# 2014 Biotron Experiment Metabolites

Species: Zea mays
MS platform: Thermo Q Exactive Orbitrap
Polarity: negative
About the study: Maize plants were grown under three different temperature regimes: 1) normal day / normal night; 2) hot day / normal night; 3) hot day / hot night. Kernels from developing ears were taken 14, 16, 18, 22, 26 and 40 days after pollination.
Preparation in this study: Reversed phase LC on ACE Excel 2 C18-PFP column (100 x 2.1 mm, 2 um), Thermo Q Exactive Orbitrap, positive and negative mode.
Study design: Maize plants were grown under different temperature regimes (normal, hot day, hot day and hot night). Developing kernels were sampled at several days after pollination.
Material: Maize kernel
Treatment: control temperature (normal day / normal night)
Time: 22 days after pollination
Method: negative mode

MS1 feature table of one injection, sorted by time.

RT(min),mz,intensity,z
2.12,226.927,8.7e4,-
2.12,139.004,4.2e4,-
2.14,266.924,8.3e4,-
2.14,446.906,3.9e4,-
2.14,244.961,7.2e4,-
2.14,191.932,3.2e4,-
2.15,384.032,3.6e4,-
2.15,137.036,9.6e4,-
2.15,178.949,7.4e4,-
2.15,204.973,4.1e4,-
2.15,127.004,3.3e4,-
2.16,126.979,1.1e5,-
2.16,248.918,8.8e4,-
2.16,158.993,3.8e4,-
2.16,271.940,3.3e4,-
2.17,394.891,5.4e4,-
2.17,272.986,5.2e4,-
2.17,196.894,3.7e4,-
2.17,173.937,4.9e4,-
2.17,172.962,4.3e4,-
2.17,134.993,3.1e4,-
2.18,104.954,1.1e5,-
2.18,322.913,3.5e4,-
2.18,334.911,1.0e5,-
2.18,300.902,3.6e4,-
2.19,175.959,1.1e5,-
2.19,222.919,5.2e4,-
2.19,102.949,5.0e4,-
2.19,162.012,3.3e4,-
2.19,388.874,3.1e4,-
2.19,272.961,5.7e4,-
2.19,201.932,3.6e4,-
2.20,71.013,7.5e4,-
2.20,181.977,4.3e4,-
2.20,198.894,4.1e4,-
2.20,272.890,3.3e4,-
2.21,238.932,6.3e4,-
2.21,226.966,4.3e4,-
2.21,243.947,3.7e4,-
2.21,378.918,1.3e5,-
2.21,376.902,3.9e4,-
2.22,188.907,4.7e4,-
2.22,256.900,4.2e4,-
2.22,146.947,7.1e4,-
2.22,166.924,5.8e4,-
2.22,112.982,4.1e4,-
2.22,170.944,3.7e4,-
2.23,258.916,1.8e5,-
2.23,224.963,1.1e5,-
2.23,326.903,1.1e5,-
2.23,304.914,8.0e4,-
2.23,320.886,6.3e4,-
2.23,188.933,6.0e4,-
2.23,468.129,4.0e4,-
2.24,240.928,1.2e5,-
2.24,314.932,6.0e4,-
2.24,290.935,4.2e4,-
2.24,316.896,3.4e4,-
2.24,102.956,3.1e5,-
2.24,310.931,2.6e5,-
2.24,232.944,1.3e5,-
2.24,114.990,7.3e4,-
2.24,172.940,6.6e4,-
2.25,232.915,5.5e4,-
2.25,154.928,5.0e4,-
2.25,254.926,9.1e4,-
2.25,308.915,6.6e4,-
2.25,284.917,3.7e4,-
2.25,112.972,3.5e4,-
2.26,316.948,2.2e5,1
2.26,164.927,1.7e5,-
2.26,246.945,1.4e5,-
2.27,78.958,3.9e4,-
2.27,286.933,3.7e4,-
2.27,215.054,4.6e4,-
2.28,201.038,9.6e4,-
2.28,197.963,3.5e4,-
2.28,88.965,3.1e4,-
2.29,147.066,2.2e5,1
2.30,88.978,3.4e4,-
2.31,117.005,8.7e4,-
2.31,255.012,3.7e4,-
2.31,410.950,4.0e4,-
2.32,273.059,5.2e4,-
2.32,436.966,3.2e4,-
2.32,207.992,1.1e5,-
2.32,257.947,3.8e4,-
2.33,111.009,7.6e4,-
2.33,116.887,5.4e4,-
2.33,336.968,3.2e4,-
2.33,117.047,3.5e4,-
2.34,360.926,7.0e4,-
2.34,147.030,5.3e4,-
2.35,198.953,2.9e5,-
2.35,252.994,1.4e5,-
2.35,196.960,1.2e5,-
2.35,292.939,1.1e5,-
2.35,386.942,6.2e4,-
2.35,430.949,5.6e4,-
2.35,214.948,3.7e4,-
2.35,258.951,4.6e4,-
2.35,290.923,3.4e4,-
2.35,268.915,3.1e4,-
2.36,117.054,1.5e5,-
2.36,134.866,4.1e4,-
2.37,246.977,1.8e5,-
2.37,116.986,1.5e5,-
2.37,440.999,1.0e5,-
2.37,459.135,5.7e4,-
2.37,406.952,4.9e4,-
2.37,318.965,4.2e4,-
2.37,142.051,4.2e4,-
2.37,132.868,9.2e4,-
2.37,223.956,6.0e4,-
2.37,282.916,5.5e4,-
2.37,74.032,3.7e4,-
2.37,358.949,3.6e4,-
2.37,320.001,3.6e4,-
2.37,287.074,3.2e4,-
2.38,294.975,3.5e5,1
2.38,176.936,3.0e5,-
2.38,362.963,1.1e5,-
2.38,331.028,1.0e5,-
2.38,204.993,4.7e4,-
2.38,226.995,4.3e4,-
2.38,353.010,4.2e4,-
2.38,174.978,4.0e5,-
2.38,96.960,2.6e5,-
2.38,214.996,2.1e5,-
2.38,397.036,2.1e5,-
2.38,310.947,1.8e5,-
2.38,272.992,1.7e5,-
2.38,325.015,1.3e5,1
2.38,176.975,1.3e5,-
2.38,419.018,1.1e5,1
2.38,456.965,5.9e4,-
2.38,266.944,3.5e4,-
2.38,420.994,3.5e4,-
2.39,180.990,2.3e5,-
2.39,391.019,8.0e4,1
2.39,413.000,7.7e4,-
2.39,314.986,7.5e4,-
2.39,412.969,3.8e4,-
2.39,482.961,3.3e4,-
2.40,75.008,1.3e5,-
2.40,356.938,4.0e4,-
2.40,134.993,3.9e4,-
2.40,88.997,3.8e4,-
2.40,362.987,3.3e4,-
2.40,340.973,1.0e5,-
2.40,201.975,4.5e4,-
2.40,232.988,3.8e4,-
2.40,450.955,3.7e4,-
2.40,320.998,3.1e4,-
2.41,139.001,4.0e5,-
2.41,318.998,2.5e5,-
2.41,318.955,1.8e5,-
2.41,369.005,1.1e5,-
2.41,178.994,9.8e4,-
2.41,376.987,8.6e4,-
2.41,222.956,6.7e4,-
2.41,260.934,6.3e4,-
2.41,172.954,6.2e4,-
2.41,334.956,6.0e4,-
2.41,226.949,5.0e4,-
2.41,398.968,5.0e4,-
2.41,384.969,4.4e4,-
2.41,458.964,4.0e4,-
2.41,198.957,4.0e4,-
2.41,197.956,3.7e4,-
2.41,398.039,3.6e4,-
2.41,273.001,3.4e4,-
2.41,434.983,1.3e5,-
2.41,296.973,8.4e4,-
2.41,390.987,7.7e4,-
2.41,187.011,5.0e4,-
2.41,90.994,3.7e4,-
2.42,288.965,1.7e5,-
2.42,201.997,6.8e4,-
2.42,214.923,3.3e4,-
2.42,284.931,1.4e5,-
2.42,368.978,1.1e5,-
2.42,259.003,4.7e4,-
2.43,258.959,1.4e5,-
2.43,236.969,1.4e5,-
2.43,378.935,6.9e4,-
2.43,316.983,3.3e4,-
2.43,116.987,1.1e5,-
2.44,290.967,7.8e4,-
2.44,190.943,3.7e4,-
2.44,298.948,3.2e4,-
2.44,250.978,2.2e5,-
2.44,173.009,1.2e5,-
2.44,117.046,6.2e4,-
2.45,117.053,1.3e5,-
2.46,103.040,5.9e4,-
2.46,225.951,3.7e4,-
2.46,330.929,3.7e4,-
2.47,101.024,1.0e5,-
2.47,264.947,5.3e4,-
2.47,160.842,3.1e4,-
2.48,410.950,3.8e4,-
2.48,336.946,1.5e5,1
2.48,352.919,5.8e4,-
2.51,342.964,1.1e5,-
2.51,404.933,5.4e4,-
2.51,71.013,3.2e4,-
2.52,88.997,4.4e4,-
2.52,78.958,3.2e4,-
2.54,170.944,3.3e4,-
2.55,96.960,2.3e5,-
2.55,75.008,1.5e5,-
2.55,455.102,3.7e4,-
2.56,88.978,4.3e4,-
2.57,111.009,6.5e4,-
2.59,276.017,4.2e4,-
2.61,284.025,3.3e4,-
2.61,189.040,3.7e4,-
2.62,197.963,3.9e4,-
2.63,170.944,3.2e4,-
2.64,151.026,3.5e5,-
2.67,219.013,4.9e4,-
2.69,111.009,6.1e4,-
2.70,134.993,3.2e4,-
2.76,112.972,3.6e4,-
2.77,112.982,4.9e4,-
2.78,111.008,5.0e4,-
2.83,112.982,5.1e4,-
2.83,111.009,5.0e4,-
2.83,142.947,3.7e4,-
2.85,204.088,3.2e4,-
2.87,147.066,5.4e4,-
2.94,96.960,2.3e5,-
2.94,111.009,5.3e4,-
2.94,266.905,3.8e4,-
2.95,118.014,3.6e4,-
2.98,134.993,3.1e4,-
2.98,243.062,2.7e5,1
2.98,279.038,4.0e4,-
2.98,112.972,3.8e4,-
3.00,148.943,3.3e4,-
3.01,311.050,3.7e4,-
3.01,100.004,1.2e5,-
3.01,333.057,3.1e4,-
3.03,289.067,1.9e5,-
3.06,137.036,2.8e5,-
3.08,112.982,5.1e4,-
3.09,91.013,3.5e4,-
3.11,88.978,3.9e4,-
3.12,206.973,6.3e4,-
3.13,183.027,3.7e4,-
3.14,115.040,1.5e5,-
3.14,139.004,3.4e4,-
3.16,111.009,4.4e4,-
3.20,144.942,8.2e4,-
3.20,150.983,4.0e4,-
3.21,88.978,3.6e4,-
3.22,146.961,1.9e5,-
3.24,90.992,7.4e4,-
3.25,111.009,5.0e4,-
3.25,134.993,3.2e4,-
3.26,112.982,5.0e4,-
3.30,191.056,4.8e4,-
3.33,129.019,1.7e5,-
3.34,173.009,1.1e5,1
3.34,175.024,5.4e4,-
3.35,146.961,1.8e5,-
3.36,111.009,4.7e4,-
3.37,194.991,3.3e4,-
3.37,134.993,3.2e4,-
3.39,298.069,3.9e4,-
3.40,88.997,3.6e4,-
3.41,112.982,5.7e4,-
3.41,178.977,1.3e5,-
3.43,111.008,4.0e4,-
3.48,111.008,4.7e4,-
3.49,88.997,3.4e4,-
3.50,111.008,5.0e4,-
3.50,112.972,3.7e4,-
3.51,88.978,3.7e4,-
3.52,247.026,3.2e4,-
3.53,347.979,3.2e4,-
3.54,383.122,4.8e4,-
3.54,317.044,4.1e4,-
3.54,306.013,3.4e4,-
3.54,179.038,1.3e5,-
3.54,334.004,4.8e4,-
3.54,111.009,4.5e4,-
3.55,384.028,8.2e4,1
3.55,310.025,6.3e4,-
3.56,316.041,2.9e5,-
3.56,180.066,2.5e5,-
3.56,325.996,5.2e4,-
3.56,300.025,5.1e4,-
3.56,238.025,3.8e4,-
3.56,445.999,3.4e4,-
3.57,100.004,1.1e5,-
3.57,270.036,4.1e4,-
3.58,378.011,5.2e4,-
3.58,111.008,4.3e4,-
3.58,91.013,3.7e4,-
3.60,112.972,3.3e4,-
3.62,129.019,5.9e4,-
3.68,101.024,7.8e4,-
3.70,188.056,7.1e4,-
3.72,328.045,4.8e4,-
3.76,112.972,4.5e4,-
3.76,88.978,4.3e4,-
3.76,201.932,3.7e4,-
3.78,78.958,4.2e4,-
3.82,146.961,1.9e5,-
3.82,663.110,1.1e5,1
3.82,662.103,9.8e4,-
3.82,730.090,6.7e4,-
3.82,709.111,4.0e4,-
3.83,708.108,1.3e5,-
3.86,112.982,5.8e4,-
3.86,90.993,5.3e4,-
3.86,88.978,4.3e4,-
3.86,139.003,3.5e4,-
3.90,112.973,4.2e4,-
3.90,199.940,3.7e4,-
3.92,264.881,3.4e4,-
3.93,101.024,8.7e4,-
3.93,188.907,5.7e4,-
3.93,96.960,1.9e5,-
3.94,111.009,4.0e4,-
3.95,129.019,5.0e4,-
3.97,88.979,3.6e4,-
3.98,90.993,8.4e4,-
3.99,111.008,4.2e4,-
4.01,96.960,1.9e5,-
4.03,111.008,4.3e4,-
4.05,88.978,4.0e4,-
4.07,90.994,5.9e4,-
4.08,111.009,4.1e4,-
4.09,112.973,3.9e4,-
4.10,191.932,3.5e4,-
4.10,89.010,3.3e4,-
4.12,96.960,1.9e5,-
4.14,134.993,3.1e4,-
4.18,111.009,4.3e4,-
4.18,134.993,3.8e4,-
4.20,196.894,4.3e4,-
4.20,136.910,4.3e4,-
4.23,185.043,3.8e4,-
4.23,316.906,3.6e4,-
4.23,117.056,1.0e5,-
4.26,196.941,1.5e5,-
4.30,197.940,1.3e5,-
4.31,111.009,4.1e4,-
4.32,396.881,3.5e4,-
4.33,128.947,4.7e4,-
4.33,324.888,3.3e4,-
4.34,101.024,7.4e4,-
4.37,91.013,3.3e4,-
4.37,100.004,9.2e4,-
4.38,111.009,4.1e4,-
4.38,220.923,3.6e4,-
4.39,146.961,2.0e5,-
4.40,75.008,1.2e5,-
4.45,78.958,3.5e4,-
4.51,111.009,4.2e4,-
4.51,78.958,3.1e4,-
4.56,220.939,1.3e5,-
4.56,256.900,5.1e4,-
4.56,202.941,3.5e4,-
4.57,84.990,1.6e5,-
4.57,418.902,5.0e4,-
4.58,240.910,6.3e4,-
4.58,144.923,4.4e4,-
4.59,170.921,7.7e4,-
4.59,112.982,6.5e4,-
4.60,128.980,7.2e4,-
4.61,228.960,1.3e5,-
4.61,308.915,1.1e5,-
4.61,98.024,7.8e4,-
4.61,186.965,7.6e4,-
4.61,201.968,7.3e4,-
4.61,222.920,6.2e4,-
4.61,262.935,1.2e5,-
4.61,178.958,9.9e4,-
4.61,172.940,8.5e4,-
4.61,174.934,5.3e4,-
4.61,111.009,5.0e4,-
4.62,264.908,3.9e4,-
4.62,204.088,3.9e4,-
4.63,100.004,1.1e5,-
4.63,150.963,5.3e4,-
4.63,284.917,5.1e4,-
4.64,240.928,1.6e5,-
4.64,92.007,1.6e5,-
4.64,152.958,1.1e5,-
4.65,188.912,1.7e5,-
4.66,376.902,5.9e4,-
4.66,358.922,3.4e4,-
4.67,242.906,4.4e4,-
4.67,194.924,3.7e4,-
4.68,91.013,3.6e4,-
4.71,112.972,4.2e4,-
